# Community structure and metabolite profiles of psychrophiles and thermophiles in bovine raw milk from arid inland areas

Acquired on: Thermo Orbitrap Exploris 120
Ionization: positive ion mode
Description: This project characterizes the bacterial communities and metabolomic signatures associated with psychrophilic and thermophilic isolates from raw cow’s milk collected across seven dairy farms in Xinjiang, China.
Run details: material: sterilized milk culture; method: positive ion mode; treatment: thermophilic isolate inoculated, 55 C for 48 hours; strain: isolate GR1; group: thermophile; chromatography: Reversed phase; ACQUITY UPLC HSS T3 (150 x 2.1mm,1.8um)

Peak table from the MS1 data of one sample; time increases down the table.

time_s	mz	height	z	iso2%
413	325.3307	2.8e5	-	-
413	576.3702	2.1e5	-	-
413	824.6561	1.5e5	-	-
413	840.5893	1.4e5	-	-
413	296.2955	1.3e5	-	-
413	584.4746	1.3e5	-	-
413	768.5559	1.2e5	-	-
413	332.7343	1.1e5	-	-
413	654.6047	2.7e5	-	-
413	781.7643	1.8e5	-	-
413	997.7732	1.0e5	-	-
414	474.8276	2.3e5	-	-
414	741.5274	1.8e5	-	-
414	961.4517	1.5e5	-	-
414	553.3239	1.4e5	-	-
414	152.9953	2.4e5	-	-
414	469.4264	2.2e5	-	-
414	334.3114	1.5e5	-	-
414	784.0626	2.2e5	-	-
414	367.2463	1.9e5	-	-
414	539.1308	1.8e5	-	-
414	853.2006	1.7e5	-	-
414	257.2676	1.6e5	-	-
414	971.2079	1.5e5	-	-
414	855.6233	1.4e5	-	-
414	683.6395	1.3e5	-	-
415	561.1121	2.9e5	1	-
415	170.1180	2.6e5	-	-
415	172.1337	2.4e5	-	-
415	667.9786	1.4e5	-	-
415	379.7034	1.2e5	-	-
415	617.5142	1.8e5	-	-
415	782.6457	1.5e5	-	-
415	644.4952	1.4e5	-	-
415	783.0734	1.4e5	-	-
415	165.9914	1.2e5	-	-
415	522.1187	1.2e5	-	-
415	712.4932	1.2e5	-	-
415	540.1636	2.7e5	-	-
415	862.4340	2.5e5	-	-
415	492.2946	2.4e5	-	-
415	766.5318	2.3e5	-	-
415	717.4462	1.8e5	-	-
415	337.2747	1.7e5	-	-
415	226.9522	1.4e5	-	-
415	594.1601	1.3e5	-	-
415	239.1494	1.3e5	-	-
415	895.7313	1.2e5	-	-
415	664.3853	2.3e5	-	-
415	145.9859	1.8e5	-	-
415	832.4063	1.5e5	-	-
415	615.3731	1.5e5	-	-
415	163.0394	1.2e5	-	-
415	655.6086	1.1e5	-	-
416	279.2325	3.1e5	-	-
416	131.9745	2.2e5	-	-
416	728.4684	1.9e5	-	-
416	863.6181	1.7e5	-	-
416	780.7736	1.7e5	-	-
416	398.3872	1.5e5	-	-
416	273.2626	1.4e5	-	-
416	231.1244	1.3e5	-	-
416	811.6034	1.3e5	-	-
416	668.6563	1.2e5	-	-
416	840.0081	2.4e5	-	-
416	853.5973	2.0e5	-	-
416	832.6065	1.6e5	-	-
416	286.2748	1.6e5	-	-
416	215.1260	1.3e5	-	-
416	643.4876	1.0e5	-	-
416	131.5338	2.3e5	-	-
416	385.7258	1.4e5	-	-
416	600.5727	1.1e5	-	-
417	797.5833	1.8e5	-	-
417	844.4068	2.9e5	-	-
417	139.9882	2.9e5	-	-
417	600.4706	2.2e5	-	-
417	673.2445	2.1e5	2	-
417	840.2092	2.1e5	-	-
417	262.1808	2.0e5	-	-
417	848.6106	1.9e5	-	-
417	181.9887	1.8e5	-	-
417	921.7442	1.5e5	-	-
417	879.5178	1.5e5	-	-
417	683.4351	3.5e5	-	-
417	846.8182	2.7e5	-	-
417	748.6148	2.1e5	-	-
417	876.6914	1.9e5	-	-
417	542.4279	1.9e5	-	-
417	777.3680	1.7e5	-	-
417	701.6506	1.4e5	-	-
417	646.4674	1.3e5	-	-
418	508.5828	3.4e5	-	-
418	721.5093	2.7e5	-	-
418	567.5839	2.3e5	-	-
418	274.2748	2.0e5	-	-
418	548.8648	1.8e5	-	-
418	738.5499	1.8e5	-	-
418	858.4298	1.8e5	-	-
418	545.3281	1.8e5	-	-
418	597.3953	1.7e5	-	-
418	429.3738	1.7e5	-	-
418	213.1142	1.6e5	-	-
418	141.9837	1.6e5	-	-
418	971.7089	1.6e5	-	-
418	938.5112	1.5e5	-	-
418	611.3755	1.5e5	-	-
418	565.5682	1.4e5	-	-
418	596.5109	1.4e5	-	-
418	424.4524	2.4e5	-	-
418	498.4014	1.9e5	-	-
418	556.1567	1.7e5	-	-
418	493.2813	1.5e5	-	-
418	413.3251	1.4e5	-	-
418	409.4414	1.3e5	-	-
418	399.2198	1.2e5	-	-
418	113.0169	2.1e5	-	-
418	613.3896	1.9e5	-	-
418	519.4396	1.9e5	-	-
418	471.3483	1.6e5	-	-
419	474.3260	3.5e5	-	-
419	853.3984	3.2e5	-	-
419	891.6993	3.0e5	-	-
419	118.5279	2.9e5	-	-
419	372.3270	2.5e5	-	-
419	667.1780	2.2e5	-	-
419	774.5603	2.2e5	-	-
419	617.5131	2.0e5	-	-
419	858.6266	2.0e5	-	-
419	679.4371	1.9e5	-	-
419	738.4441	1.9e5	-	-
419	155.9940	1.7e5	-	-
419	614.1834	2.1e5	-	-
419	780.5727	1.9e5	-	-
419	859.4210	1.7e5	-	-
419	464.3592	1.5e5	-	-
419	424.3651	1.4e5	-	-
419	628.5014	1.3e5	-	-
419	501.3769	1.1e5	-	-
419	862.0317	3.6e5	-	-
419	172.1337	2.8e5	-	-
419	844.8047	1.8e5	-	-
419	747.6086	3.0e5	-	-
419	862.6268	2.6e5	-	-
419	455.5031	2.4e5	-	-
419	974.7753	2.1e5	-	-
419	441.3946	2.1e5	-	-
419	584.4749	1.8e5	-	-
419	188.1287	1.8e5	-	-
419	848.8035	1.8e5	-	-
419	879.5178	1.7e5	-	-
419	408.3699	1.3e5	-	-
420	737.5464	2.7e5	-	-
420	844.6048	2.5e5	-	-
420	484.4738	2.4e5	-	-
420	697.4467	2.2e5	-	-
420	853.0037	2.1e5	-	-
420	189.0915	1.9e5	-	-
420	183.9891	1.5e5	-	-
420	808.5844	1.5e5	-	-
420	244.2640	1.1e5	-	-
420	844.0141	2.9e5	-	-
420	543.1207	2.5e5	-	-
420	355.0710	1.7e5	-	-
420	859.6198	3.2e5	-	-
420	864.4165	2.5e5	-	-
420	603.4034	2.3e5	-	-
420	918.7196	2.2e5	-	-
420	909.5471	2.1e5	-	-
420	130.5335	2.1e5	-	-
420	423.3633	1.9e5	-	-
420	340.3947	1.5e5	-	-
421	711.5231	3.5e5	-	-
421	843.6138	3.2e5	-	-
421	721.4753	2.5e5	-	-
421	890.5793	2.3e5	-	-
421	104.1072	2.0e5	-	-
421	844.2112	2.0e5	-	-
421	616.5026	1.9e5	-	-
421	496.4223	1.7e5	-	-
421	621.7119	1.6e5	-	-
421	528.3125	3.1e5	-	-
421	353.7495	2.8e5	-	-
421	850.0257	2.7e5	-	-
421	972.6972	2.5e5	-	-
421	845.8258	2.4e5	-	-
421	863.6215	2.3e5	-	-
421	111.9686	1.8e5	-	-
421	875.7140	1.7e5	-	-
421	399.3090	1.6e5	-	-
421	397.2961	1.5e5	-	-
421	186.9814	1.3e5	-	-
421	370.2959	3.2e5	-	-
421	111.5221	2.8e5	-	-
421	327.2515	2.5e5	-	-
421	299.0625	1.9e5	-	-
421	207.0180	1.8e5	-	-
421	482.2556	3.1e5	-	-
421	650.5007	2.6e5	-	-
421	111.0079	2.5e5	-	-
